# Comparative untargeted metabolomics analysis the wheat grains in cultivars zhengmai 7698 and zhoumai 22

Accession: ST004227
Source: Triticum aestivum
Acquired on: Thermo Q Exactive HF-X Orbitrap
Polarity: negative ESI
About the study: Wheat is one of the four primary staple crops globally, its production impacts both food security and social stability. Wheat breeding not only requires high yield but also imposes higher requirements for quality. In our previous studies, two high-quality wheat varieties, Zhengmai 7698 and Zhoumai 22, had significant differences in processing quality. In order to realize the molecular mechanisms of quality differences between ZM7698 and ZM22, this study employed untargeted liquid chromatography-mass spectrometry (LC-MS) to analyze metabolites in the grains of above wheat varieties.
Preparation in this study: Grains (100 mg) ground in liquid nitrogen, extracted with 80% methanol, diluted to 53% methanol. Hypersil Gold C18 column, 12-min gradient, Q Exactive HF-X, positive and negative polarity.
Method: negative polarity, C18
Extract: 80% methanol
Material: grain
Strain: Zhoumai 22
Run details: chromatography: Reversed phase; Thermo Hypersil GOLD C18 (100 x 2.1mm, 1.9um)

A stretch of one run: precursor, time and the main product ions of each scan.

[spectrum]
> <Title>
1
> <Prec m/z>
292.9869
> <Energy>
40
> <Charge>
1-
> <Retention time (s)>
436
59.013(82)
89.023(754)
92.995(96)
96.959(999)
113.097(102)
130.116(80)
156.998(165)
157.010(652)
174.890(87)
178.994(95)
197.005(78)
197.120(110)
221.156(170)
249.192(98)
252.993(263)
264.993(161)
272.998(176)
275.172(105)
275.204(101)
292.990(585)

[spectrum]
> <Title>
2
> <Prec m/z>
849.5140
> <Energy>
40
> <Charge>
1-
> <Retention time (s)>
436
146.164(136)
215.954(999)
215.980(501)
301.000(500)
307.103(129)
651.437(159)
787.501(135)

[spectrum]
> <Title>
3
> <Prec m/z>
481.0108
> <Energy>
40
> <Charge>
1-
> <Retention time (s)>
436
178.136(341)
210.768(370)
229.078(378)
255.237(845)
276.021(394)
300.970(999)
301.012(846)
392.673(374)
420.996(447)
440.989(575)
460.996(727)

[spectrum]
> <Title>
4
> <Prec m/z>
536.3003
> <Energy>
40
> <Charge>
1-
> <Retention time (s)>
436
58.025(81)
78.958(378)
124.934(95)
129.895(80)
152.996(154)
191.918(85)
221.750(169)
224.071(117)
242.081(91)
290.324(84)
293.213(999)
300.989(178)
452.945(94)
518.293(201)

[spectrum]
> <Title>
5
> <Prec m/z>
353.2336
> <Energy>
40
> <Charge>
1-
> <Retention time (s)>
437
59.013(190)
95.122(109)
96.959(717)
120.962(358)
148.956(999)
197.156(95)
216.095(268)
216.120(786)
216.943(554)
216.991(104)
264.991(239)
266.985(563)
285.208(494)
292.986(195)
300.971(129)
301.006(220)
307.195(159)
309.172(100)
312.995(336)
332.986(306)
335.997(103)
353.239(689)

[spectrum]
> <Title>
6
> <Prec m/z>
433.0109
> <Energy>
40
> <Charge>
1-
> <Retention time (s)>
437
64.069(91)
87.952(100)
152.997(316)
300.988(393)
315.161(213)
347.260(765)
365.271(570)
369.247(124)
373.006(106)
387.253(999)
392.996(178)
412.999(336)

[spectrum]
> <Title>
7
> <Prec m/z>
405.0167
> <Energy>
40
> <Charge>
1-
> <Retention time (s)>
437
57.944(209)
88.989(224)
132.979(361)
240.991(347)
300.964(396)
301.008(999)
317.000(223)
324.995(345)
344.996(427)
364.993(817)
384.994(560)
387.269(344)

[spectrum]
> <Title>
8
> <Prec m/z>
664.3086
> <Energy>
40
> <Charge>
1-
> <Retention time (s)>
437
159.189(600)
276.079(382)
301.006(999)
301.797(420)
500.981(470)

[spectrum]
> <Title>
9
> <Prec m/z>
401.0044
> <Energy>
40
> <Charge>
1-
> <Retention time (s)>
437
75.054(232)
112.986(910)
215.275(641)
264.992(506)
300.989(999)
333.211(695)
340.990(489)
352.986(280)
353.254(299)
360.996(524)
380.995(820)

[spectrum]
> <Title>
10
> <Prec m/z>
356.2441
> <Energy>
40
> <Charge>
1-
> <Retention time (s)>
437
87.071(63)
171.872(59)
175.113(74)
253.053(85)
254.054(313)
288.086(999)
300.996(248)
334.822(63)

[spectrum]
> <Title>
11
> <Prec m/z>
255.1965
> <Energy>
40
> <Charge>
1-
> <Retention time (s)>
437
68.995(202)
78.959(260)
92.990(142)
92.996(329)
98.906(139)
140.997(137)
166.994(236)
170.988(140)
178.994(148)
186.941(515)
190.108(123)
194.989(297)
206.988(218)
214.992(664)
215.873(289)
215.899(999)
235.003(539)

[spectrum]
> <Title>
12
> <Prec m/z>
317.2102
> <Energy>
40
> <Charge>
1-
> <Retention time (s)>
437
112.984(999)
180.972(118)
248.960(28)
317.210(39)

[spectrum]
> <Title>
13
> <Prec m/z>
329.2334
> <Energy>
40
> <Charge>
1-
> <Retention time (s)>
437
83.035(65)
90.933(184)
112.985(89)
129.980(64)
130.176(59)
146.925(120)
171.104(85)
192.929(93)
215.246(740)
215.271(95)
229.049(68)
240.992(198)
268.988(269)
283.129(69)
288.989(317)
301.001(238)
309.001(214)
329.237(999)

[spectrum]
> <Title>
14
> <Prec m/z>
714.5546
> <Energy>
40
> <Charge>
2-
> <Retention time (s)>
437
111.193(74)
113.023(59)
126.600(59)
140.179(66)
206.341(69)
213.070(63)
213.727(175)
213.752(999)
255.233(201)
265.998(70)
300.967(147)
301.007(209)
534.490(141)
552.495(74)
714.553(714)
1088.585(75)
1232.505(82)
1341.642(67)

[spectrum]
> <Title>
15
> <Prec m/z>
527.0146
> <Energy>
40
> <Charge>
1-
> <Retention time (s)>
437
60.977(225)
64.903(211)
64.931(192)
92.925(251)
153.898(230)
300.990(999)
396.245(254)
480.920(227)
487.002(318)
507.006(245)

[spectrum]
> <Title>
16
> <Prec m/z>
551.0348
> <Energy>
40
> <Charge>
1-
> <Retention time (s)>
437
58.064(258)
221.747(788)
300.986(999)
326.989(370)
349.343(426)
373.209(323)
472.093(326)

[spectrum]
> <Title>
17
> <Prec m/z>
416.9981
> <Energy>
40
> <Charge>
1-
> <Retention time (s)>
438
77.081(67)
131.857(68)
154.190(95)
213.983(999)
214.008(178)
278.992(107)
288.994(94)
290.990(135)
301.003(297)
311.945(85)
316.990(92)
336.995(137)
355.731(89)
356.982(126)
373.244(324)
376.990(219)
397.000(277)
417.001(569)

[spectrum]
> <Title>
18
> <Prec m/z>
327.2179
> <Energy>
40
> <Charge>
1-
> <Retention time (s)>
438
102.948(999)
146.938(742)
166.994(99)
174.957(98)
190.928(619)
190.994(122)
215.166(895)
215.192(232)
238.994(121)
240.991(206)
242.986(96)
259.002(110)
278.988(130)
286.996(192)
301.005(255)
306.987(290)
327.222(620)

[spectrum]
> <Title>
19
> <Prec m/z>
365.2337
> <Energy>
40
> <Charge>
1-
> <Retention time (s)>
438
79.110(12)
92.953(12)
92.995(20)
116.986(15)
132.981(39)
160.977(48)
197.841(15)
213.857(223)
228.966(28)
266.987(16)
276.989(21)
278.988(50)
279.340(13)
300.993(66)
316.983(24)
324.994(37)
329.248(17)
344.983(29)
347.216(20)
347.259(999)
365.234(50)

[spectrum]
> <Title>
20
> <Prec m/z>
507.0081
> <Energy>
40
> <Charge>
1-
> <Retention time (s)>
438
95.952(208)
96.960(246)
97.937(258)
159.184(233)
300.997(999)
386.995(332)
466.994(306)
487.003(277)
507.010(976)

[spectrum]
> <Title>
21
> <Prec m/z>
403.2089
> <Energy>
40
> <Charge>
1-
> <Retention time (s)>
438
57.057(156)
94.994(148)
193.086(355)
223.095(942)
249.264(140)
300.996(666)
317.213(295)
335.222(999)
362.994(280)
382.998(606)
403.212(278)

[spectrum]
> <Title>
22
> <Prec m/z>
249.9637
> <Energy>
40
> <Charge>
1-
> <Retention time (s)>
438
50.983(55)
112.985(999)
113.988(952)
169.022(57)
184.998(53)
220.760(56)
229.994(65)

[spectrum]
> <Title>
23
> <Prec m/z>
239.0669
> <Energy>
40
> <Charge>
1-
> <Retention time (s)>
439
54.929(12)
102.956(453)
112.986(45)
132.991(12)
151.078(14)
170.990(14)
171.007(14)
171.105(18)
178.995(12)
179.072(19)
190.995(36)
194.048(17)
198.984(13)
199.002(18)
207.041(139)
209.071(20)
218.990(42)
219.007(17)
223.029(113)
239.068(999)

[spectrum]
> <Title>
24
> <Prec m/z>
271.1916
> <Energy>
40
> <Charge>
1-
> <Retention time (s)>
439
154.994(68)
159.114(61)
182.819(60)
182.989(74)
190.995(68)
202.995(190)
204.989(336)
209.190(999)
211.002(100)
223.001(149)
244.224(73)
250.998(316)
253.181(786)

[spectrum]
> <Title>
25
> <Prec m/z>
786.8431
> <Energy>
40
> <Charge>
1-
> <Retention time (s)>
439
69.092(115)
162.941(128)
215.111(999)
215.137(407)
233.164(144)
268.131(128)
287.990(134)
300.984(354)
386.790(131)
405.473(117)
456.497(158)

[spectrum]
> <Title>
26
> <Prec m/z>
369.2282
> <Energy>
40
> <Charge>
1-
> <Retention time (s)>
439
117.079(78)
136.933(284)
146.962(231)
164.927(967)
174.957(314)
215.070(91)
215.112(361)
215.151(123)
216.992(159)
221.752(181)
232.915(382)
249.001(80)
252.993(97)
277.181(999)
288.991(99)
295.190(584)
300.998(235)
308.999(122)
311.227(104)
328.987(157)
348.997(320)

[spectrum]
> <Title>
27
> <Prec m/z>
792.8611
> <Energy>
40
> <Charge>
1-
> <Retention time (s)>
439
89.079(114)
300.989(999)
444.961(117)
709.967(262)

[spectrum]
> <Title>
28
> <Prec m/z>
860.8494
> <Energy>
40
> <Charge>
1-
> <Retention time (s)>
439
269.177(334)
299.720(330)
300.996(999)
319.372(334)

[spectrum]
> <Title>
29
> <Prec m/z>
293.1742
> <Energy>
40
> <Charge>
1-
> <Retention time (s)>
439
79.957(170)
89.023(715)
92.996(109)
96.853(52)
96.959(664)
116.997(55)
157.011(501)
178.994(105)
197.118(269)
213.948(999)
216.991(105)
221.157(75)
225.002(80)
225.186(786)
233.006(98)
243.139(93)
244.987(91)
245.152(285)
252.994(199)
264.992(91)
265.181(137)
272.998(151)
275.171(58)
275.204(136)
277.145(102)
291.200(78)

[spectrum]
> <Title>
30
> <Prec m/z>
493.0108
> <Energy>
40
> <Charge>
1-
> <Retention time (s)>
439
54.001(125)
78.958(347)
79.085(136)
112.985(124)
158.980(140)
162.074(110)
167.911(125)
174.956(160)
215.189(999)
215.215(491)
288.939(227)
295.231(143)
301.002(343)
412.995(143)
472.999(233)
493.008(550)

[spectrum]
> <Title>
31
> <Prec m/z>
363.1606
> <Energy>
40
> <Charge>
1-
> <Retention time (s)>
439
58.007(42)
102.989(47)
114.988(189)
118.145(38)
130.982(473)
158.978(999)
214.764(465)
226.966(406)
256.989(43)
264.155(32)
279.200(43)
300.999(121)
302.985(185)
319.102(48)
322.999(120)
333.118(51)
334.121(206)
342.989(93)
363.161(561)

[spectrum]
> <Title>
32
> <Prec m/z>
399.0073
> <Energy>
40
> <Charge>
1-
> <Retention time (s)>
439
67.087(128)
96.960(281)
259.311(156)
300.993(999)
318.984(233)
330.985(210)
338.993(392)
358.999(424)
378.993(508)

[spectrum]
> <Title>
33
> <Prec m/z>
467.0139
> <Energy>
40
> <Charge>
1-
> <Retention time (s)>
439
96.960(629)
217.914(307)
301.006(999)
426.997(367)
446.998(583)

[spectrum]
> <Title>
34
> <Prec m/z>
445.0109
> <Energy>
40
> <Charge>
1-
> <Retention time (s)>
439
62.913(149)
86.076(187)
104.953(999)
110.975(379)
112.986(194)
172.943(336)
204.057(161)
218.083(166)
240.933(428)
300.985(733)
305.382(172)
364.989(251)
404.999(196)
424.994(290)
445.005(635)

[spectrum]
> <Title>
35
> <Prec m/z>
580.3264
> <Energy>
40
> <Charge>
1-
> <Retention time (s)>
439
54.982(52)
78.958(97)
102.957(52)
171.104(83)
178.147(50)
277.221(159)
295.227(326)
300.990(381)
400.791(55)
441.678(65)
520.305(999)

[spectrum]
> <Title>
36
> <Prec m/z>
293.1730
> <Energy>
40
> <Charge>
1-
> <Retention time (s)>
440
58.053(51)
79.956(284)
89.023(630)
96.959(659)
141.128(56)
157.011(436)
197.119(246)
197.156(61)
216.990(72)
221.157(100)
225.186(999)
232.985(79)
233.007(72)
243.140(163)
244.985(102)
245.069(52)
245.152(412)
252.993(213)
265.182(245)
272.995(250)
275.133(82)
275.169(110)
275.205(170)
277.145(227)
279.161(98)

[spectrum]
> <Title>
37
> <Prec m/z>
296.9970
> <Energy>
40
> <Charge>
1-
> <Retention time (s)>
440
59.930(71)
92.928(202)
102.956(93)
104.985(70)
132.981(143)
149.008(329)
160.977(290)
166.924(73)
183.012(87)
190.994(91)
216.994(76)
228.968(102)
228.991(275)
248.998(146)
256.983(527)
264.988(139)
276.994(384)
296.996(999)

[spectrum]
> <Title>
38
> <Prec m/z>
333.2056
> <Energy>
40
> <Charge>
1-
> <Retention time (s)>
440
71.012(63)
96.960(130)
111.045(80)
112.984(347)
159.172(60)
159.187(70)
204.992(77)
209.006(82)
214.069(999)
221.119(70)
222.090(257)
264.992(127)
265.149(493)
266.989(157)
292.987(137)
301.007(186)
312.997(242)
315.163(92)
315.200(71)
333.206(967)

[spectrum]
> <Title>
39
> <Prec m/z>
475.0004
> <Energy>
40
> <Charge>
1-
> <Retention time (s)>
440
50.977(214)
140.965(184)
300.971(999)
301.015(730)
374.994(233)
407.283(287)
414.992(357)
455.010(283)

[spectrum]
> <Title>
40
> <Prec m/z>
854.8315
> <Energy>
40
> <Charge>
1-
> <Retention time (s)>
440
139.977(209)
167.128(148)
190.005(152)
215.060(999)
215.086(953)
300.996(615)

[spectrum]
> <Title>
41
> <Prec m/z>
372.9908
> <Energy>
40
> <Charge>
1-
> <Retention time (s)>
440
74.990(288)
89.033(83)
91.021(999)
126.005(85)
146.961(696)
174.955(931)
214.994(109)
215.033(119)
215.062(426)
221.751(180)
223.032(110)
228.991(109)
236.949(148)
245.821(89)
248.998(85)
264.993(174)
266.990(201)
301.005(110)
304.913(645)
304.986(134)
312.993(192)
313.241(116)
332.998(214)
352.993(335)
357.020(333)
359.000(146)

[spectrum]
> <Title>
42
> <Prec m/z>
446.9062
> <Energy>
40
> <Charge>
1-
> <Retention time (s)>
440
78.958(26)
112.985(19)
118.966(35)
146.960(450)
152.995(55)
160.978(19)
174.930(26)
174.955(999)
225.009(11)
242.944(515)
300.980(63)
301.022(19)
310.932(67)
340.985(14)
406.996(13)
426.990(14)

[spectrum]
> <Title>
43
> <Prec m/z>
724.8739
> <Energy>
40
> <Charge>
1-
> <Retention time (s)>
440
179.965(204)
186.018(192)
219.837(999)
255.802(186)
260.305(183)
300.996(273)
531.083(184)

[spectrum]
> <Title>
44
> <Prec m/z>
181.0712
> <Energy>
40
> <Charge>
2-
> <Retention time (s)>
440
59.013(21)
68.995(15)
71.013(26)
89.023(28)
92.920(10)
101.023(33)
112.963(11)
112.985(999)
132.991(10)
151.005(10)
166.027(24)
181.071(66)
216.506(21)

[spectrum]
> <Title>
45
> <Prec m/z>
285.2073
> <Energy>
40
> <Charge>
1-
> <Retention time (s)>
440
59.013(35)
78.958(137)
104.959(28)
120.961(161)
148.956(343)
155.144(33)
178.994(108)
183.150(28)
197.003(43)
209.192(36)
213.870(511)
214.995(44)
216.946(78)
216.972(36)
216.989(161)
217.049(31)
224.999(45)
244.982(184)
253.185(91)
264.994(192)
267.202(44)
285.207(999)

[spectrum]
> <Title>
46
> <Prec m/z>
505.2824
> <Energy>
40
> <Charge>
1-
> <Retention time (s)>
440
106.080(66)
129.104(54)
146.961(75)
164.926(391)
174.957(162)
196.948(56)
232.917(143)
300.989(108)
465.006(97)
485.004(105)
505.280(999)

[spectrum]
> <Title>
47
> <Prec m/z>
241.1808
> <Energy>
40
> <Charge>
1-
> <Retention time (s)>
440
52.990(34)
59.073(29)
59.918(30)
83.049(164)
99.081(76)
104.953(534)
110.975(668)
112.986(51)
147.004(32)
152.998(42)
154.992(204)
157.009(44)
173.003(53)
180.993(37)
184.004(49)
192.991(87)
197.193(140)
200.999(94)
220.987(220)
221.006(116)
221.752(80)
223.173(100)
241.181(999)

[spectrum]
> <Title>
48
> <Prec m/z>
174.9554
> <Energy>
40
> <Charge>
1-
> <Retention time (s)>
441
118.965(300)
132.981(11)
146.931(10)
146.960(999)
160.976(36)
174.955(157)

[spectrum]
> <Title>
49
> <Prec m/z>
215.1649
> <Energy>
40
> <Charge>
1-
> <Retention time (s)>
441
59.013(999)
93.869(12)
116.996(42)
121.136(15)
128.996(42)
166.992(118)
189.163(14)
194.989(114)
195.006(26)
215.165(657)

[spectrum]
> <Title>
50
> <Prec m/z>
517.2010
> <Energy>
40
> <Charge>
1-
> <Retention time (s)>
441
78.958(157)
112.985(999)
146.962(188)
152.996(282)
174.957(371)
176.962(187)
180.975(162)
201.115(270)
223.097(229)
244.947(143)
300.988(905)
313.244(503)
329.369(110)
335.225(295)
381.227(506)
436.995(141)
449.237(187)
470.022(113)
477.002(230)
497.004(146)
511.866(115)

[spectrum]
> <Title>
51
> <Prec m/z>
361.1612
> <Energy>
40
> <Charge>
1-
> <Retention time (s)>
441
56.960(39)
79.957(87)
89.023(367)
96.959(41)
112.985(79)
157.011(365)
169.846(37)
201.046(40)
213.828(61)
213.848(714)
221.156(55)
225.188(62)
252.994(118)
265.182(48)
272.999(59)
290.988(60)
293.140(58)
293.174(999)
293.213(134)
300.997(291)
321.002(123)
340.994(163)
